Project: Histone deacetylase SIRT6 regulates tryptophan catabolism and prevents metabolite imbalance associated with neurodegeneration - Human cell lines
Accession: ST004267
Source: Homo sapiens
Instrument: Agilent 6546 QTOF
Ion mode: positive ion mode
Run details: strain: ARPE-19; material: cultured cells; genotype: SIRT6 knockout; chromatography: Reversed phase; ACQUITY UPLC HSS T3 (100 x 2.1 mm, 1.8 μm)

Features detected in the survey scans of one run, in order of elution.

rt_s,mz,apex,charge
498,910.906,7.3e4,-
498,837.874,7.1e4,1
498,776.107,6.9e4,-
498,952.083,6.4e4,1
498,775.884,6.1e4,3
498,748.353,5.9e4,-
498,910.949,5.4e4,1
498,748.425,5.3e4,-
498,997.421,5.2e4,1
498,748.246,5.1e4,-
498,805.648,5.1e4,1
498,748.460,4.6e4,-
498,952.356,4.2e4,1
498,775.847,4.2e4,3
498,837.794,3.6e4,1
498,805.611,3.5e4,2
498,748.174,3.2e4,1
498,722.479,2.8e4,-
498,748.532,2.3e4,2
498,748.138,2.3e4,1
498,776.773,2.2e4,-
498,722.790,2.0e4,-
498,838.355,1.9e4,-
498,722.410,1.9e4,-
498,807.494,1.7e4,-
498,912.643,1.7e4,-
498,997.750,1.7e4,-
498,998.511,1.6e4,-
499,805.764,9.2e4,-
499,805.725,8.7e4,1
499,872.994,7.3e4,1
499,805.687,6.9e4,-
499,805.957,6.3e4,-
499,748.282,5.9e4,-
499,748.210,3.9e4,1
499,722.514,3.7e4,-
499,722.652,3.5e4,-
499,911.731,3.4e4,-
499,748.496,3.4e4,-
499,838.954,3.2e4,-
499,775.810,2.9e4,3
499,838.993,2.9e4,-
499,873.701,2.8e4,1
499,776.255,2.7e4,-
499,805.571,2.2e4,-
499,806.533,2.2e4,1
499,776.884,2.2e4,-
499,997.703,2.2e4,-
499,998.465,2.0e4,-
499,839.074,2.0e4,-
499,953.308,2.0e4,-
499,839.672,1.8e4,-
499,698.465,1.8e4,-
499,698.530,1.7e4,-
499,911.167,1.7e4,-
501,642.188,1.3e5,1
501,275.074,9.3e4,-
501,160.043,3.8e4,-
501,873.119,3.6e4,-
501,911.037,3.3e4,-
501,838.833,3.3e4,1
501,838.274,3.2e4,-
501,157.086,3.0e4,-
501,374.170,2.1e4,-
501,838.713,2.0e4,1
501,722.755,1.7e4,-
501,806.494,1.6e4,-
502,953.174,2.4e4,-
502,998.371,1.7e4,1
503,272.185,5.8e4,-
503,776.920,1.9e4,-
503,172.956,1.8e4,-
504,116.107,6.2e4,-
504,165.088,3.0e4,-
504,150.127,2.5e4,-
504,265.105,1.8e4,-
506,251.185,1.8e4,-
506,945.496,1.8e4,-
507,273.167,9.4e4,1
507,481.174,6.9e4,-
507,217.154,5.6e4,-
507,82.945,2.2e4,-
508,80.948,7.0e4,-
511,515.168,7.8e4,1
511,156.042,3.6e4,-
511,151.035,1.8e4,-
511,74.032,1.6e4,-
512,208.096,1.1e5,-
512,122.060,3.6e4,-
512,230.078,3.3e4,-
513,221.114,5.4e4,-
513,137.059,2.7e4,-
513,138.054,2.6e4,-
513,223.093,2.3e4,-
514,172.042,6.9e4,-
514,398.171,2.9e4,-
516,339.100,8.6e4,-
516,285.130,8.3e4,-
516,448.187,6.6e4,-
516,229.141,5.7e4,-
